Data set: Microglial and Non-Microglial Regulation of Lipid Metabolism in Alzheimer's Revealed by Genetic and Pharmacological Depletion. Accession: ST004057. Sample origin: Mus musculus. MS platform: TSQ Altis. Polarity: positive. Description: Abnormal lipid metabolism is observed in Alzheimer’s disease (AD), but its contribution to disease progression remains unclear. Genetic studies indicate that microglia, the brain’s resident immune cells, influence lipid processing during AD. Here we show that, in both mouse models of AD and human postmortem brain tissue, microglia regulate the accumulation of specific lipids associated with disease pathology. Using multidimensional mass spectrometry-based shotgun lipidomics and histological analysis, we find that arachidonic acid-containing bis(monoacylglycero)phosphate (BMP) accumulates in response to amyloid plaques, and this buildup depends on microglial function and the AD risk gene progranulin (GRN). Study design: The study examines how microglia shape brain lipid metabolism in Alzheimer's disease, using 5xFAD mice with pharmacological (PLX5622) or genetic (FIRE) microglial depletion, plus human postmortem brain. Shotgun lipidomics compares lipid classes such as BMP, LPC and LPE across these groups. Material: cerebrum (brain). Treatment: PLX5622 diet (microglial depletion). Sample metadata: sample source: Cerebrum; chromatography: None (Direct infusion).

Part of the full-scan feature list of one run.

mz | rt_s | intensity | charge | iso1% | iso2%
751.2 | 561 | 7.4e5 | - | - | -
621.5 | 561 | 5.8e5 | - | - | -
615.4 | 561 | 4.9e5 | - | - | -
910.7 | 561 | 4.8e5 | - | - | -
688.2 | 561 | 4.6e5 | - | - | -
963.5 | 561 | 4.0e5 | - | - | -
702.5 | 561 | 4.0e5 | - | - | -
876.9 | 561 | 3.6e5 | - | - | -
569.1 | 561 | 3.5e5 | - | - | -
481.1 | 562 | 4.6e5 | - | - | -
958.8 | 562 | 4.3e5 | - | - | -
659.8 | 562 | 3.5e5 | - | - | -
611.8 | 562 | 3.4e5 | - | - | -
961.1 | 562 | 3.4e5 | - | - | -
461.3 | 564 | 9.1e5 | - | - | -
688.8 | 564 | 5.0e5 | - | - | -
603.8 | 564 | 4.6e5 | - | - | -
905.6 | 564 | 4.5e5 | - | - | -
422.2 | 564 | 4.4e5 | - | - | -
727.3 | 564 | 3.7e5 | - | - | -
965.5 | 565 | 3.9e5 | - | - | -
994.1 | 565 | 3.5e5 | - | - | -
579.4 | 566 | 6.4e5 | - | - | -
912.6 | 566 | 6.0e5 | - | - | -
704.2 | 566 | 5.1e5 | - | - | -
637.4 | 566 | 4.9e5 | - | - | -
954.6 | 566 | 4.2e5 | - | - | -
989.7 | 566 | 4.2e5 | 1 | 65 | -
625.4 | 566 | 4.1e5 | - | - | -
926.3 | 566 | 4.0e5 | - | - | -
515.1 | 566 | 3.7e5 | - | - | -
638.9 | 566 | 3.7e5 | - | - | -
956.1 | 566 | 3.5e5 | - | - | -
539.3 | 566 | 3.4e5 | - | - | -
577.3 | 566 | 3.4e5 | - | - | -
617.2 | 566 | 3.4e5 | - | - | -
824.2 | 567 | 6.6e5 | - | - | -
437.2 | 567 | 6.5e5 | - | - | -
687.2 | 567 | 5.0e5 | - | - | -
883.1 | 567 | 4.7e5 | - | - | -
959.7 | 567 | 4.5e5 | - | - | -
488.3 | 567 | 4.1e5 | - | - | -
944.2 | 567 | 4.1e5 | - | - | -
558.5 | 567 | 3.6e5 | - | - | -
603.3 | 569 | 5.6e5 | - | - | -
922.5 | 569 | 5.3e5 | - | - | -
944.6 | 569 | 4.9e5 | - | - | -
575.3 | 569 | 4.7e5 | - | - | -
661.5 | 569 | 4.3e5 | - | - | -
663.5 | 569 | 3.9e5 | - | - | -
998.8 | 569 | 3.9e5 | - | - | -
952.0 | 569 | 3.8e5 | - | - | -
641.4 | 569 | 3.5e5 | - | - | -
506.3 | 569 | 3.5e5 | - | - | -
351.2 | 570 | 1.6e6 | - | - | -
913.9 | 570 | 8.5e5 | - | - | -
433.2 | 570 | 5.9e5 | - | - | -
975.6 | 570 | 3.7e5 | - | - | -
976.5 | 570 | 3.6e5 | - | - | -
447.2 | 571 | 6.0e5 | - | - | -
487.2 | 571 | 5.3e5 | - | - | -
919.6 | 571 | 4.0e5 | - | - | -
971.7 | 571 | 3.8e5 | - | - | -
968.0 | 571 | 3.6e5 | - | - | -
658.5 | 571 | 3.6e5 | - | - | -
662.6 | 571 | 3.5e5 | - | - | -
360.2 | 571 | 3.5e5 | - | - | -
621.2 | 573 | 5.9e5 | - | - | -
953.6 | 573 | 4.5e5 | - | - | -
678.0 | 573 | 4.4e5 | - | - | -
622.4 | 573 | 4.4e5 | - | - | -
703.6 | 573 | 4.0e5 | - | - | -
905.7 | 573 | 3.9e5 | - | - | -
457.2 | 573 | 3.6e5 | - | - | -
611.4 | 573 | 3.4e5 | - | - | -
824.5 | 574 | 9.0e5 | - | - | -
711.0 | 574 | 8.9e5 | - | - | -
477.2 | 574 | 5.6e5 | - | - | -
916.6 | 574 | 5.4e5 | - | - | -
950.6 | 574 | 5.0e5 | 1 | 91 | -
966.6 | 574 | 4.4e5 | - | - | -
617.5 | 574 | 4.2e5 | - | - | -
609.1 | 574 | 4.1e5 | - | - | -
559.5 | 574 | 4.0e5 | - | - | -
589.6 | 574 | 3.9e5 | - | - | -
546.4 | 574 | 3.7e5 | - | - | -
462.3 | 574 | 3.6e5 | - | - | -
361.2 | 575 | 5.8e5 | - | - | -
593.4 | 575 | 5.6e5 | - | - | -
875.5 | 575 | 5.5e5 | - | - | -
467.2 | 575 | 5.2e5 | - | - | -
595.1 | 575 | 4.6e5 | - | - | -
912.0 | 575 | 4.6e5 | - | - | -
982.6 | 575 | 4.4e5 | - | - | -
910.2 | 575 | 4.3e5 | - | - | -
720.6 | 575 | 4.0e5 | - | - | -
930.0 | 575 | 3.6e5 | - | - | -
523.1 | 575 | 3.6e5 | - | - | -
591.1 | 575 | 3.5e5 | - | - | -
599.2 | 577 | 8.9e5 | 1 | 42 | -
